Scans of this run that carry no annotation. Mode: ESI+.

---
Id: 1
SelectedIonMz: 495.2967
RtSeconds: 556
mz: [495.2991,223.1166,426.9513,426.7991,493.3825,144.0794,151.1173,263.1248,340.1776,291.0967,158.9566,203.0225,298.8692,222.9055]
ab: [100.00,17.15,9.16,8.37,7.98,7.86,7.72,7.20,7.20,7.07,6.94,6.94,6.68,6.41]

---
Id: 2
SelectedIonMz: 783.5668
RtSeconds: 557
mz: [393.2973,413.2657,394.2964,414.2659,301.1467,184.0721,117.0951,378.9134,394.3293,196.9185,395.3205,439.3769,219.0596,415.2857]
ab: [100.00,37.65,25.29,11.95,8.56,6.97,6.87,6.57,5.88,5.58,5.58,5.58,5.48,5.48]

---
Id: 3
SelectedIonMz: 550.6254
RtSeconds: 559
mz: [550.6262,240.9194,95.0881,382.4127,547.8120,205.1517,364.2793,395.2289,137.1322,535.2892,548.6141,313.1835,326.9005,511.2313]
ab: [100.00,12.43,10.21,9.65,9.65,9.46,9.46,9.46,9.28,9.28,9.28,9.09,9.09,8.53]

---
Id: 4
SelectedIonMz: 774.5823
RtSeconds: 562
mz: [774.5890,226.9546,122.9289,104.1153,239.1652,415.2631,108.9505,431.3541,270.9785,290.2245,363.9227,437.1759,383.1723,184.0680]
ab: [100.00,16.75,16.50,13.35,13.35,13.35,12.38,12.38,11.65,11.65,11.65,11.41,10.93,10.68]

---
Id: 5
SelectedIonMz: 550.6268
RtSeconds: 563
mz: [550.6299,393.3047,208.9490,329.1752,547.8311,313.0993,329.2410,382.3119,365.1880,519.3226,548.4460,296.8974,113.0643,239.0882]
ab: [100.00,19.95,16.83,16.58,15.54,15.28,15.03,14.25,13.73,13.48,13.48,13.21,12.95,12.70]

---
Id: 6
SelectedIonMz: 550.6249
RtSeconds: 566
mz: [550.6303,135.9672,477.1140,377.2352,262.9149,280.8825,179.0668,179.1068,309.2832,174.9365,548.5393,117.9580,135.0036,216.9233]
ab: [100.00,15.12,14.04,13.39,12.96,11.66,11.44,11.02,11.02,10.80,10.58,10.37,10.37,10.15]

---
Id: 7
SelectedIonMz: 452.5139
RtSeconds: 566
mz: [452.5155,160.9631,367.1340,225.1454,242.3055,346.1348,450.2204,414.2782,320.1747,106.9510,250.1687,389.1637,450.3572,371.1642]
ab: [100.00,14.17,13.57,13.38,11.38,11.18,10.98,10.38,9.98,9.58,9.38,9.18,8.98,8.78]

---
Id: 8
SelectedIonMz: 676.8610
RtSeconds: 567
mz: [200.9537,219.0948,191.1771,617.4944,202.9487,674.9413,637.7158,270.9818,423.1721,674.4357,454.8621,356.9781,252.8736,325.1329]
ab: [100.00,22.00,19.34,18.01,17.00,16.66,16.33,15.66,15.66,15.66,15.33,15.00,14.66,14.66]

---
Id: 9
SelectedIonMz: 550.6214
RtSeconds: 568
mz: [550.6280,424.9836,393.2969,420.2337,79.0950,413.2783,163.1495,180.0643,275.1584,397.8011,329.2547,349.2036,547.4213,207.1120]
ab: [100.00,13.00,12.00,11.80,11.00,11.00,10.80,10.20,10.20,10.20,9.80,9.80,9.80,9.60]

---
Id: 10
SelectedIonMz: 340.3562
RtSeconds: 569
mz: [340.3585,296.2875,194.0913,108.0922,144.1391,135.1181,135.0095,338.2568,95.0902,109.1002,140.0258,338.2934,208.1157,203.8883]
ab: [100.00,13.43,12.96,12.73,12.73,12.50,12.27,12.04,11.57,11.57,11.57,7.87,7.41,7.18]

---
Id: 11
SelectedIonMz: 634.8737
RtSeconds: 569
mz: [226.9503,150.1270,158.9659,109.0690,405.3507,379.2441,615.7650,473.4264,227.9565,261.1174,570.3849,546.6674,619.5933,423.1886]
ab: [100.00,93.26,27.03,20.54,15.41,15.14,14.60,14.32,14.05,14.05,13.78,13.51,13.51,13.24]

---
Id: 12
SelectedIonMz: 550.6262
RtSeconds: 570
mz: [550.6277,509.3165,226.9438,262.9311,96.0143,510.3118,415.2714,298.3499,300.3194,117.9581,409.2828,236.9115,303.2823,140.9670]
ab: [100.00,20.15,16.64,16.25,12.33,11.74,11.55,11.35,11.35,10.57,10.57,10.37,10.17,9.98]

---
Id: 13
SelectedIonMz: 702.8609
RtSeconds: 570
mz: [226.9528,342.8733,227.9583,362.9225,369.2115,459.4237,363.2019,393.3049,449.2473,193.0779,431.3997,371.1605,634.5838,329.2440]
ab: [100.00,14.75,13.67,13.23,13.23,12.79,12.59,12.59,12.59,12.15,12.15,11.93,11.93,11.71]

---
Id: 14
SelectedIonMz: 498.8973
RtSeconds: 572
mz: [158.9646,142.9610,173.0776,466.2863,174.9547,328.0962,160.9629,169.1622,171.1377,123.0457,294.9389,226.9551,365.0203,318.8155]
ab: [100.00,20.57,20.00,16.05,14.65,13.81,13.24,13.24,12.95,12.40,12.12,11.83,11.83,11.27]

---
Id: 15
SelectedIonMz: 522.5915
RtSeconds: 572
mz: [522.5987,158.9618,451.4850,389.1475,135.0057,219.1771,261.1395,443.2307,279.0706,317.2149,476.3617,393.2254,269.0390,319.9180]
ab: [100.00,23.19,18.46,14.97,13.46,13.22,12.96,12.96,11.97,11.97,11.22,10.97,10.72,10.72]

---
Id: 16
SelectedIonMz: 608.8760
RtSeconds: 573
mz: [200.9541,270.9749,271.0178,336.9276,135.0060,281.0592,221.1084,115.0751,201.9558,220.9604,607.2948,226.9507,475.1684,306.8952]
ab: [100.00,27.00,22.83,20.90,18.01,18.01,17.69,17.36,17.36,17.04,16.72,16.39,16.39,16.08]

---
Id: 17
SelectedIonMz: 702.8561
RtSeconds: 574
mz: [226.9535,158.9641,243.9407,123.0392,367.2025,362.1101,365.2982,511.3711,519.3950,588.0385,670.8679,536.7546,175.9566,227.9521]
ab: [100.00,25.98,20.07,17.76,16.77,16.11,16.11,16.11,16.11,16.11,16.11,15.78,14.48,14.48]

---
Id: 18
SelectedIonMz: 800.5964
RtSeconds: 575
mz: [800.6066,226.9562,457.2299,393.2676,104.1114,432.9226,413.2556,447.9031,257.0431,430.9207,194.0804,394.8792,423.1685,326.9084]
ab: [100.00,30.44,20.87,20.29,18.84,17.68,16.81,16.81,16.52,16.52,16.24,16.24,15.94,15.65]

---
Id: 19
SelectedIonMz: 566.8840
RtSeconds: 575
mz: [158.9631,226.9532,226.8810,228.9571,563.3538,294.9379,366.9019,197.0723,265.9638,447.3431,564.4833,368.8869,252.8856,289.2188]
ab: [100.00,85.94,22.74,20.74,20.74,18.40,18.05,17.72,17.40,16.72,16.39,16.05,15.05,15.05]

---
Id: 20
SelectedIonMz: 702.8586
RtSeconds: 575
mz: [226.9522,331.1682,362.9290,294.9366,700.6304,366.1323,120.0009,277.2027,511.1964,296.9321,455.3467,216.9177,419.1497,541.2373]
ab: [100.00,28.98,24.84,21.34,18.79,18.15,17.83,17.83,16.88,16.56,16.56,15.92,15.92,15.92]

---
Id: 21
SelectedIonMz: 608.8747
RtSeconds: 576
mz: [200.9518,158.9639,268.9449,226.9500,159.1203,603.7989,150.1232,380.2721,193.0863,607.3201,252.8817,308.1680,329.2478,245.0831]
ab: [100.00,23.61,23.61,20.24,16.38,14.45,14.22,14.22,13.49,13.49,13.26,12.77,12.52,12.29]

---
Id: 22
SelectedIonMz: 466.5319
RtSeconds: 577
mz: [466.5356,184.8872,221.1175,386.1821,464.3769,107.9702,283.0248,135.0037,279.1244,397.2341,158.9697,242.2933,270.9723,375.2090]
ab: [100.00,18.13,17.81,17.50,17.50,16.87,16.25,15.94,15.31,15.31,14.38,14.38,14.38,14.06]

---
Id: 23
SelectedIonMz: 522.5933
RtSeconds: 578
mz: [522.5940,270.3106,455.2357,123.0856,147.0374,124.1189,397.3924,191.1084,219.1007,449.3652,252.8704,267.2372,463.2364,457.2889]
ab: [100.00,17.26,13.67,13.00,12.56,12.11,11.88,11.44,11.44,11.44,11.21,11.21,11.21,10.76]

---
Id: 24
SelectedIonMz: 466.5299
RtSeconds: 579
mz: [466.5337,200.9518,109.1021,214.2610,464.5218,175.9538,270.3169,107.0888,262.9339,298.3528,432.3669,257.9015,364.2527,253.1076]
ab: [100.00,11.62,6.36,5.92,5.59,5.48,5.48,5.26,5.26,5.15,5.15,4.93,4.93,4.82]

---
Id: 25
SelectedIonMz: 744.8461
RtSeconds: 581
mz: [336.9276,200.9538,158.9609,226.9524,404.9185,474.9340,129.9868,268.9412,418.9004,470.7882,684.3681,121.0998,446.9088,334.1767]
ab: [100.00,99.32,31.05,29.69,23.55,21.15,20.48,19.12,19.12,19.12,17.75,17.41,17.07,16.72]

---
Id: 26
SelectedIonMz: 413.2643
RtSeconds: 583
mz: [150.1276,151.1308,371.1611,151.1096,173.0697,374.0641,116.0548,278.1836,231.0602,284.2878,411.3420,301.1368,154.0917,366.3751]
ab: [100.00,19.57,19.25,17.40,17.08,17.08,16.77,15.53,14.28,14.28,14.28,13.98,13.35,13.35]

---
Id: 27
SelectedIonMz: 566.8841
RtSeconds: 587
mz: [158.9644,226.9522,227.9606,496.2800,125.0208,564.3219,504.3078,385.8534,200.9520,294.9466,501.3981,311.3165,357.1399,226.8718]
ab: [100.00,69.19,19.95,19.69,17.10,15.54,15.03,14.50,14.25,13.99,13.48,13.21,12.70,12.43]

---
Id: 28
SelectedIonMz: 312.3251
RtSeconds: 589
mz: [312.3280,107.9660,299.1513,114.9428,295.3188,272.1462,150.1232,266.2817,284.1306,228.9870,310.1484]
ab: [100.00,23.69,20.00,16.92,16.92,16.61,14.47,13.54,12.93,11.38,10.77]

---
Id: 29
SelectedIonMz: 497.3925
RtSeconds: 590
mz: [497.3971,158.9629,226.9525,494.5674,230.9335,177.1201,174.9570,495.5674,429.2652,471.2896,495.8298,294.9440,289.7874,90.9786]
ab: [100.00,42.02,15.17,8.72,6.12,3.79,3.68,3.68,3.57,3.45,3.06,2.94,2.89,2.83]

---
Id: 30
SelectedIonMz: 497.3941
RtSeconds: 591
mz: [497.3958,158.9636,226.9523,494.5637,355.1340,229.1976,455.3180,135.0044,349.1996,351.2480,266.0865,367.2061,495.4306,495.0365]
ab: [100.00,58.35,23.84,9.89,8.13,6.70,6.04,5.82,5.82,5.82,5.60,5.60,5.49,5.38]

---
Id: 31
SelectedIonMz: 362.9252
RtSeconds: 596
mz: [158.9658,226.9591,203.0566,221.1175,228.9540,265.1659,219.0980,241.0496,127.0854,295.1480,170.9715,90.9805,292.1606,109.1002]
ab: [100.00,71.27,26.05,22.99,21.45,21.45,21.08,20.30,18.39,18.01,17.24,16.86,16.08,15.71]

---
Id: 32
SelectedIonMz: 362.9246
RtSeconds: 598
mz: [158.9662,226.9490,90.9861,311.1864,191.0202,344.2452,302.2605,104.9678,132.9854,361.1473,305.2051,100.9334,120.0814,193.1413]
ab: [100.00,90.15,41.16,38.55,37.24,35.28,33.98,33.32,32.67,32.67,31.36,30.71,30.71,28.10]

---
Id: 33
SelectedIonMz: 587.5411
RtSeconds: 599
mz: [587.5453,404.7535,352.8949,266.1321,529.4210,211.1236,226.9559,232.0689,463.9260,120.9882,584.8768,200.9491,117.0885,250.1812]
ab: [100.00,16.22,15.95,15.69,15.69,15.16,15.16,14.89,14.89,13.83,13.29,13.04,12.50,11.70]

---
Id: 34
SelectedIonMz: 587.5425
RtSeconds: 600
mz: [587.5485,135.0001,585.5172,158.9620,560.0793,189.0121,189.0915,270.9753,203.0592,280.8890,385.1967,431.2134,252.8830,247.9606]
ab: [100.00,25.98,18.55,17.69,16.16,14.84,13.32,13.10,12.88,12.88,12.88,12.88,12.23,11.57]

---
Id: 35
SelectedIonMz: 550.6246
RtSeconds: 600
mz: [550.6284,111.0062,288.9206,144.0100,216.9275,345.2466,158.9620,219.1448,243.9438,400.0706,278.9811,319.2316,371.1640,394.2998]
ab: [100.00,14.28,13.89,12.92,12.52,12.52,12.33,11.94,11.35,10.76,9.78,9.78,9.78,9.59]

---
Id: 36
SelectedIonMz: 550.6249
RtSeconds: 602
mz: [550.6263,541.5418,451.3541,391.3651,216.9319,221.1083,438.2673,413.2577,134.9981,218.9274,115.9627,137.0554,313.1793,504.1420]
ab: [100.00,15.64,15.41,14.71,14.26,13.56,13.56,13.33,12.65,12.65,12.41,12.18,12.18,12.18]

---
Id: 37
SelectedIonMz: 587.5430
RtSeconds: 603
mz: [587.5469,191.0397,277.2092,323.1589,502.2097,226.9624,387.3288,529.4858,585.4728,324.7923,584.3781,244.9429,412.7447,358.3296]
ab: [100.00,18.20,15.12,14.87,14.61,14.36,14.36,14.36,14.36,14.10,14.10,13.33,12.82,12.56]

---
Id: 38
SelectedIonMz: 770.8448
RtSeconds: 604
mz: [226.9542,362.9276,430.9166,184.0770,218.9304,311.9285,447.0743,271.9794,361.1877,728.7803,768.7485,301.9016,363.9084,150.1293]
ab: [100.00,48.12,31.42,31.13,21.03,21.03,18.74,18.15,17.87,16.43,16.43,15.84,15.84,15.56]

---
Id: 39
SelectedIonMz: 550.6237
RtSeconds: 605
mz: [550.6268,365.9957,408.2054,160.0407,449.3495,200.9497,142.9377,377.3096,279.0185,445.3213,216.1888,277.9026,413.2874,115.9588]
ab: [100.00,16.66,16.66,16.17,15.69,15.44,14.22,14.22,13.72,13.72,13.23,12.99,12.74,12.50]

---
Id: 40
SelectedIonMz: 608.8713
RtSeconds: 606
mz: [336.9282,200.9533,404.9206,270.9753,220.9902,294.9402,337.8580,270.9958,278.0912,158.9646,259.1242,339.9536,442.3520,163.0377]
ab: [100.00,71.39,32.62,27.81,20.32,17.92,17.38,17.11,16.85,15.77,14.98,14.98,14.98,14.71]

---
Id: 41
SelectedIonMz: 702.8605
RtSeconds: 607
mz: [226.9505,362.9226,425.2333,329.2398,227.9561,699.7491,627.5635,349.9287,567.2891,699.4525,291.9082,348.8834,294.9378,366.8819]
ab: [100.00,21.80,12.15,11.32,10.65,10.65,10.15,9.81,9.48,8.82,8.32,8.15,7.99,7.99]

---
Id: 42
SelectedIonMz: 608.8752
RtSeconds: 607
mz: [200.9528,336.9311,226.9501,379.9336,287.0089,181.0829,252.8828,606.8788,473.2480,202.9569,270.1892,525.3713,472.0625,557.3505]
ab: [100.00,24.13,20.42,20.42,19.10,18.04,18.04,17.50,16.71,16.44,15.92,15.92,15.12,14.06]

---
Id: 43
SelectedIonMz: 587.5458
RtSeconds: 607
mz: [587.5419,585.4978,226.9490,407.2795,519.2584,248.9894,140.0656,133.9809,200.9461,128.9541,356.9852,301.2024,353.1601,375.3353]
ab: [100.00,20.00,19.38,18.15,17.85,17.54,16.92,16.61,16.00,15.38,15.38,15.08,15.08,15.08]

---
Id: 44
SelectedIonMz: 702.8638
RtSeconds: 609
mz: [226.9517,362.9296,227.9581,294.9439,158.9665,294.9733,255.0778,496.2197,453.8735,365.2754,209.0353,236.0973,374.2454,206.8886]
ab: [100.00,30.66,20.45,17.33,16.30,12.83,11.09,10.40,9.88,9.70,9.53,9.36,8.84,8.67]

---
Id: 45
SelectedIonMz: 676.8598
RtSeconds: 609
mz: [200.9548,336.9287,270.9762,226.9561,201.9660,169.0510,242.9533,90.9747,232.8973,338.9267,469.3759,153.0659,158.9570,259.1304]
ab: [100.00,45.34,27.64,26.42,26.12,21.33,20.42,20.12,19.52,19.21,18.92,18.02,18.02,18.02]

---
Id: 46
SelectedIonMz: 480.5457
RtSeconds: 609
mz: [480.5479,133.9949,461.3235,147.0856,270.3126,106.9489,364.2605,132.9878,441.2055,237.1044,251.1296,347.0758,363.2281,421.2296]
ab: [100.00,11.92,11.57,11.39,10.32,10.14,9.78,9.08,9.08,8.72,8.72,8.72,8.54,8.54]

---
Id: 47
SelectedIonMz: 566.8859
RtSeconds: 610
mz: [226.9525,158.9647,294.9403,227.9619,264.9585,361.1606,310.3240,486.4449,123.1210,159.9686,500.2494,488.3737,562.6216,446.3795]
ab: [100.00,62.89,18.32,16.28,15.16,14.48,12.89,12.89,12.67,12.67,12.45,11.77,11.77,11.31]

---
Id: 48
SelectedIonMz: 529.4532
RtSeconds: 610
mz: [529.4589,158.9622,200.9484,133.0958,226.9529,194.0498,417.3729,260.9696,324.8892,307.1591,336.3271,107.0869,473.2751,329.2405]
ab: [100.00,33.79,24.17,20.61,18.41,17.58,16.48,16.21,16.21,15.66,15.66,14.28,14.28,13.73]

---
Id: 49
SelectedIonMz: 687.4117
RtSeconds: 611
mz: [687.4150,216.9237,685.5178,685.4246,158.9598,625.5032,207.1124,490.9152,280.9564,346.2318,499.4801,145.9633,285.0744,345.2289]
ab: [100.00,21.63,20.70,18.60,16.98,15.58,15.34,14.88,13.49,13.26,13.26,13.02,12.79,12.79]

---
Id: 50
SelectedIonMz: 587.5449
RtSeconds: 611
mz: [587.5480,200.9552,158.9610,585.4816,244.9881,340.9051,295.2235,334.2357,276.1634,177.0092,553.3892,529.4501,243.9506,184.8901]
ab: [100.00,46.66,30.88,27.51,21.81,21.47,18.79,18.79,18.46,18.12,18.12,17.44,17.11,16.77]

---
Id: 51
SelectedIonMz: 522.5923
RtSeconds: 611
mz: [522.5947,385.1805,252.8836,385.2483,175.0026,125.1367,520.5125,240.9231,249.9394,387.1177,239.9603,454.2010,271.8709,519.3800]
ab: [100.00,26.07,20.63,18.05,17.19,15.48,15.19,14.90,14.04,13.46,13.18,12.61,12.32,12.32]

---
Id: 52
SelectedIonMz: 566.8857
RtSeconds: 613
mz: [158.9643,226.9499,251.1015,174.9419,294.9438,227.9499,385.2206,278.8917,417.2936,197.9756,209.9140,218.9212,252.9719,365.1123]
ab: [100.00,81.64,17.31,17.05,16.80,16.54,16.54,15.25,14.73,13.44,12.15,12.15,12.15,11.88]

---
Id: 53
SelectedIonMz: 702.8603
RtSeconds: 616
mz: [226.9521,294.9420,362.9305,158.9654,489.3550,334.1518,292.9094,135.0083,700.7513,699.6045,200.9465,251.1331,458.4093,270.9788]
ab: [100.00,28.52,25.17,20.07,13.02,10.39,10.21,10.03,9.51,9.33,8.98,8.98,8.80,8.28]

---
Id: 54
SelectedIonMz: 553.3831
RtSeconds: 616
mz: [553.3911,313.1800,550.6255,551.6310,226.9534,314.1852,265.9637,263.2071,551.2606,216.9218,232.9280,313.2264,315.1772,191.1416]
ab: [100.00,90.97,43.60,34.79,28.71,20.34,19.29,18.03,16.14,14.05,13.42,13.00,13.00,11.74]

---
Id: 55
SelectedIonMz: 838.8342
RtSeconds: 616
mz: [226.9518,430.9120,498.9022,499.8978,362.9308,693.8512,347.8813,336.9041,378.9770,380.2527,496.1228,566.8767,483.3204,377.3129]
ab: [100.00,44.56,29.93,28.91,27.88,23.13,20.07,19.38,18.37,17.35,17.35,17.35,17.00,16.66]

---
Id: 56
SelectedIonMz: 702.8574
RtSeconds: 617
mz: [226.9528,294.9417,158.9615,478.8375,603.5594,631.8849,306.9012,364.8552,150.9730,343.1316,430.2640,227.9627,685.5516,519.8766]
ab: [100.00,23.96,20.04,15.03,13.29,13.29,13.07,13.07,12.85,12.85,12.85,12.42,12.20,11.55]

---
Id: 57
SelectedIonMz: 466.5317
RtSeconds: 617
mz: [466.5354,407.2524,158.9662,264.9683,401.2464,135.0014,273.1421,226.9589,295.1515,329.1684,242.2801,432.1237,437.1731,247.1688]
ab: [100.00,13.53,12.61,10.42,10.24,9.51,9.33,8.96,8.96,8.96,8.59,8.59,7.68,7.50]

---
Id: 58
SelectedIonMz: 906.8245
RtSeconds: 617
mz: [430.9153,362.9246,226.9536,498.8929,566.8724,437.1772,445.2325,634.9174,481.1047,713.5638,634.8738,674.8232,682.8499,466.8709]
ab: [100.00,46.95,42.38,41.46,27.44,20.42,18.90,18.60,17.69,17.08,16.77,16.47,16.16,15.86]

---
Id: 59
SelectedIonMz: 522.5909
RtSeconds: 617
mz: [522.5956,124.0459,195.0992,129.0516,150.1306,331.2551,451.2239,249.1125,335.1129,158.9672,259.0186,173.0780,252.8821,91.9723]
ab: [100.00,16.55,15.25,13.72,12.85,12.85,12.20,11.98,11.55,11.33,11.33,10.68,10.68,10.24]

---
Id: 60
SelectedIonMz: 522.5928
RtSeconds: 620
mz: [522.5930,135.0776,461.3122,135.0036,385.2124,193.9914,385.1761,319.0717,252.9956,136.0856,163.0351,456.3531,217.1139,284.2244]
ab: [100.00,18.15,16.85,16.58,16.58,16.05,15.26,15.00,14.73,13.95,13.95,13.95,13.68,13.42]

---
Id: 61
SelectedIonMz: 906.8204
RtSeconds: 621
mz: [430.9061,135.0025,362.9286,226.9523,501.8664,294.9367,498.9032,634.8649,363.9344,534.4615,137.0556,299.9988,397.2102,465.0074]
ab: [100.00,38.04,31.64,30.64,30.64,27.27,23.90,22.90,21.89,19.86,18.86,18.86,18.86,18.86]

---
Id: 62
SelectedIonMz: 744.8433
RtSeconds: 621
mz: [200.9526,336.9315,226.9573,472.8981,333.9117,362.9366,404.9281,184.0728,741.7574,338.9347,270.9886,463.3867,545.1656,566.8828]
ab: [100.00,50.49,29.91,29.59,23.79,20.90,20.58,19.93,19.29,18.97,18.32,18.01,17.69,17.36]

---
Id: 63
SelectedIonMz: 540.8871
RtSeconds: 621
mz: [200.9544,282.3187,407.3085,483.8542,358.2542,132.9879,301.1512,135.0027,220.9311,226.9529,164.1476,245.1548,539.3173,294.9463]
ab: [100.00,22.62,19.95,18.75,18.15,17.55,16.97,16.66,16.66,15.48,14.88,14.88,14.88,14.59]

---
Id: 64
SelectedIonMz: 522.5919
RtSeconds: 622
mz: [522.5984,408.2089,179.1097,318.9940,270.9855,150.1331,211.8997,459.3602,519.4141,106.9552,200.9559,296.1508,414.2099,483.3468]
ab: [100.00,16.47,15.97,14.75,13.51,13.02,12.54,12.54,12.54,12.29,12.04,12.04,11.55,11.55]

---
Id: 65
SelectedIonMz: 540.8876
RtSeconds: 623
mz: [200.9529,270.9835,538.5900,111.1155,452.7811,132.9909,227.9645,226.9530,317.2689,291.1852,265.1757,230.9338,239.9633,129.9848]
ab: [100.00,23.80,23.22,21.42,19.35,19.04,18.46,16.37,16.37,15.77,15.17,14.59,14.59,14.28]

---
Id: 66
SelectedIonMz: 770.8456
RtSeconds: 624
mz: [226.9514,362.9266,430.9195,158.9653,398.2578,375.2203,294.9363,313.1276,431.9107,301.1235,499.9153,660.8288,315.0710,411.2661]
ab: [100.00,62.11,21.01,17.58,15.30,14.38,14.16,14.16,13.70,12.78,12.56,12.56,12.33,12.33]

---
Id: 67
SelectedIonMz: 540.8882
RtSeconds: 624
mz: [200.9532,135.0035,289.9433,158.9696,523.3442,132.9856,107.9660,161.1324,510.3459,538.7856,267.9666,537.6083,476.3451,235.1290]
ab: [100.00,29.32,24.49,18.97,17.59,17.24,16.89,16.89,16.89,16.89,16.55,16.55,16.21,15.86]

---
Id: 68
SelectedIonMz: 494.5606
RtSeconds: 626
mz: [494.5643,492.5476,367.1532,226.9470,281.2162,492.2999,427.2760,393.2496,451.8029,158.9721,277.9186,113.1025,166.0603,371.2870]
ab: [100.00,30.81,13.24,13.01,13.01,13.01,12.78,12.33,12.33,12.10,12.10,11.87,11.87,11.87]

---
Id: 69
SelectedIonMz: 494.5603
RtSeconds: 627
mz: [494.5657,492.5447,357.1456,491.2497,220.9577,354.3361,155.1462,288.9237,223.0214,314.8591,380.1904,421.3484,243.8601,135.0499]
ab: [100.00,15.22,11.02,9.06,8.40,8.14,8.01,8.01,7.75,7.48,7.22,7.22,7.09,6.96]

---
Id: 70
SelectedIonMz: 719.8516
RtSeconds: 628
mz: [226.9528,200.9556,243.9422,158.9653,310.9307,378.9199,311.9348,439.1518,481.2924,538.8414,174.9393,336.9223,253.0859,393.3091]
ab: [100.00,34.77,24.52,22.62,21.19,19.29,15.95,14.28,14.28,14.05,13.81,13.57,13.33,13.10]

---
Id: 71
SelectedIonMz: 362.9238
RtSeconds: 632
mz: [361.2143,158.9658,226.9414,151.1274,159.9703,242.0522,231.0552,306.2849,295.2204,135.0826,346.1470,359.7332,173.0050,292.1850]
ab: [100.00,82.20,62.35,53.45,53.45,53.45,48.52,48.52,47.52,45.55,44.55,41.59,37.62,34.65]

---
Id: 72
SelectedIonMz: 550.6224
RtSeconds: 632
mz: [550.6299,150.1284,280.9767,525.3462,135.0031,158.9613,395.2462,482.2762,548.3347,494.9100,151.1421,483.3564,470.8417,431.3471]
ab: [100.00,19.64,12.43,12.23,11.82,11.82,11.43,11.43,11.43,11.02,10.82,10.62,10.42,10.22]

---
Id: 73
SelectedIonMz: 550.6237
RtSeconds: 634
mz: [550.6307,518.3491,109.1024,335.1060,313.1950,147.1150,174.9342,120.9928,351.1595,267.0263,267.2703,135.0015,547.8415,270.2851]
ab: [100.00,12.66,12.30,12.12,11.57,11.21,11.21,11.03,10.31,9.77,9.77,9.58,9.41,9.22]

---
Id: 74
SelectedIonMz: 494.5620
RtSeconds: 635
mz: [494.5651,357.1572,135.0021,384.2019,255.1163,270.3159,318.7823,426.7912,220.9223,325.3738,288.9230,242.2810,249.1156,408.8082]
ab: [100.00,3.91,3.55,3.55,3.49,3.39,3.39,3.23,3.18,3.13,3.08,2.76,2.76,2.76]

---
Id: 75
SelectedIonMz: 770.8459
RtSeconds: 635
mz: [226.9517,294.9382,362.9326,430.9156,216.9177,200.9663,320.8592,227.9554,295.8768,148.0505,498.9133,281.0029,328.9085,354.8723]
ab: [100.00,40.16,31.42,20.68,19.48,15.31,14.11,13.51,13.51,12.72,12.52,12.32,12.32,11.93]

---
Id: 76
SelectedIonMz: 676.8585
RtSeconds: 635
mz: [200.9513,226.9511,404.9049,197.9785,150.1306,336.9300,294.9396,515.2451,472.9089,251.1332,216.9177,272.9579,208.9464,262.9313]
ab: [100.00,22.92,18.26,17.63,15.08,15.08,14.65,13.16,12.52,12.10,11.68,11.68,11.46,11.46]

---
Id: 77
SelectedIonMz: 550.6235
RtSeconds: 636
mz: [550.6259,313.1734,355.0410,200.9466,311.1413,405.4191,381.2896,548.6239,307.1837,466.3519,149.0912,289.1782,547.3428,424.4755]
ab: [100.00,22.78,16.05,14.10,13.23,13.23,13.01,12.15,11.93,11.71,11.50,11.50,11.50,11.07]

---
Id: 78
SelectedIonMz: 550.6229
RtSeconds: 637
mz: [550.6224,107.9666,328.8973,216.9204,344.1420,156.0373,194.9350,413.2580,373.0683,229.1948,345.2431,184.8925,123.9371,280.9959]
ab: [100.00,17.58,16.21,14.56,14.56,14.28,14.28,13.73,13.46,13.18,12.63,12.36,11.81,11.81]

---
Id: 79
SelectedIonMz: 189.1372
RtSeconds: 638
mz: [134.0962,149.1204,135.1005,106.0616,133.0888,51.9909,116.0550,118.9655,174.1212,121.0889,135.0637,161.1222,106.9016,144.0828]
ab: [100.00,99.61,21.24,11.65,11.65,11.28,10.90,10.53,10.34,9.59,9.59,9.59,9.40,9.40]

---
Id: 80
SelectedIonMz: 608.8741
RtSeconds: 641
mz: [200.9517,336.9312,270.9762,268.9316,606.8635,135.0065,339.0953,606.3850,226.9467,301.8871,160.0378,394.8890,485.4135,167.0105]
ab: [100.00,55.42,33.23,22.16,19.60,17.90,16.48,15.91,15.34,14.21,13.64,13.35,12.78,12.50]

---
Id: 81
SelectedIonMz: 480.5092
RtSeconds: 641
mz: [480.5145,478.2710,271.9098,175.0365,388.2024,220.9309,193.0805,253.1458,108.9505,345.1136,263.9647,343.1380,337.1851,352.9586]
ab: [100.00,24.88,15.33,15.08,13.56,13.06,12.82,12.82,12.56,12.56,12.31,12.31,12.06,11.56]

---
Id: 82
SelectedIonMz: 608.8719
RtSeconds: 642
mz: [200.9524,135.0037,265.9677,387.2029,270.9850,129.9891,182.0807,268.9373,233.1130,336.9224,226.9528,527.1796,585.3292,207.0947]
ab: [100.00,30.25,20.65,20.36,19.46,19.17,19.17,18.57,18.26,17.66,17.37,17.07,16.77,16.47]

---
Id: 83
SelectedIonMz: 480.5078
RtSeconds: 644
mz: [480.5125,379.1588,258.0713,175.9527,125.1276,235.1260,309.1993,291.1612,383.1335,173.1014,200.9537,256.2617,228.2378,211.0978]
ab: [100.00,18.42,17.54,16.96,16.08,15.50,15.50,15.21,15.21,14.92,14.92,14.33,13.45,13.16]

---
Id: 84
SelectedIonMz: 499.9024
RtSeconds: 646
mz: [158.9649,226.9532,294.9404,497.5765,496.5701,362.2475,159.9727,161.0140,136.1138,227.9588,429.3034,455.2794,466.2623,367.0854]
ab: [100.00,88.87,34.20,21.13,17.65,14.16,13.94,12.63,12.20,11.98,11.98,11.77,11.55,11.11]

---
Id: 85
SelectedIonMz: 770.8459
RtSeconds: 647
mz: [226.9534,362.9288,430.9109,294.9414,85.8775,158.9657,435.1828,216.9297,349.1971,441.2694,189.0455,719.2378,150.1268,406.8755]
ab: [100.00,48.02,40.48,34.64,15.62,12.05,11.68,11.49,11.30,11.30,11.11,11.11,10.74,10.74]

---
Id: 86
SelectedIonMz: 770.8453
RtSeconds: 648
mz: [226.9532,362.9251,430.9174,294.9369,227.9583,158.9666,363.9298,228.9845,319.2574,638.5518,640.7514,296.9496,498.9014,357.1595]
ab: [100.00,66.55,53.71,43.58,29.25,27.76,23.58,18.51,17.91,16.71,16.71,16.42,16.42,15.82]

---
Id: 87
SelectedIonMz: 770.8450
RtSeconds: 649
mz: [226.9521,362.9308,430.9125,158.9641,228.9543,379.9195,378.9077,515.7652,386.2217,227.9603,498.8845,646.3047,200.9556,570.9041]
ab: [100.00,44.60,37.60,28.32,26.56,21.06,17.04,16.80,16.54,15.54,15.28,15.28,15.04,14.78]

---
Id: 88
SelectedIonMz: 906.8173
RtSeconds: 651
mz: [226.9516,430.9133,362.9290,566.8938,498.9028,226.9864,200.9583,420.8961,354.4344,617.0266,475.1917,569.1371,385.1746,421.8889]
ab: [100.00,54.69,35.74,34.45,26.17,16.06,15.28,15.28,15.03,14.77,14.50,13.99,13.48,13.48]

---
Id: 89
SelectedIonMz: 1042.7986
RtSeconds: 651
mz: [226.9523,362.9237,634.8850,158.9642,430.9117,566.8927,135.1011,702.8502,257.9633,216.9195,996.5580,464.0863,227.9709,270.9871]
ab: [100.00,45.07,29.83,27.29,24.12,23.49,20.63,18.09,17.14,16.82,16.82,15.87,15.55,15.23]

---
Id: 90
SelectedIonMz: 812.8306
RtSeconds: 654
mz: [150.1292,472.9109,540.8864,404.9228,474.9395,226.9529,336.9294,266.9709,439.0018,538.8991,629.0518,158.9651,809.5770,391.9054]
ab: [100.00,36.99,35.69,34.08,27.66,27.00,26.05,22.83,22.83,21.86,19.29,18.65,18.65,18.32]

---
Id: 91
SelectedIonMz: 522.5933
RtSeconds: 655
mz: [522.6008,124.1167,183.0973,386.2459,128.9521,184.8844,133.0957,158.9621,267.1136,317.2188,140.9528,324.8352,331.0193,378.2757]
ab: [100.00,14.06,13.83,13.83,13.61,13.38,12.93,12.70,12.24,12.24,11.57,11.11,10.88,10.88]

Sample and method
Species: Acropora yongei
MS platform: maXis
This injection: extract: 70% methanol; method: C18 UPLC, positive ESI, maXis Q-TOF; material: coral tissue extract
Dataset: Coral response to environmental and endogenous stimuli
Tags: coral, bleaching, growth, ontogeny
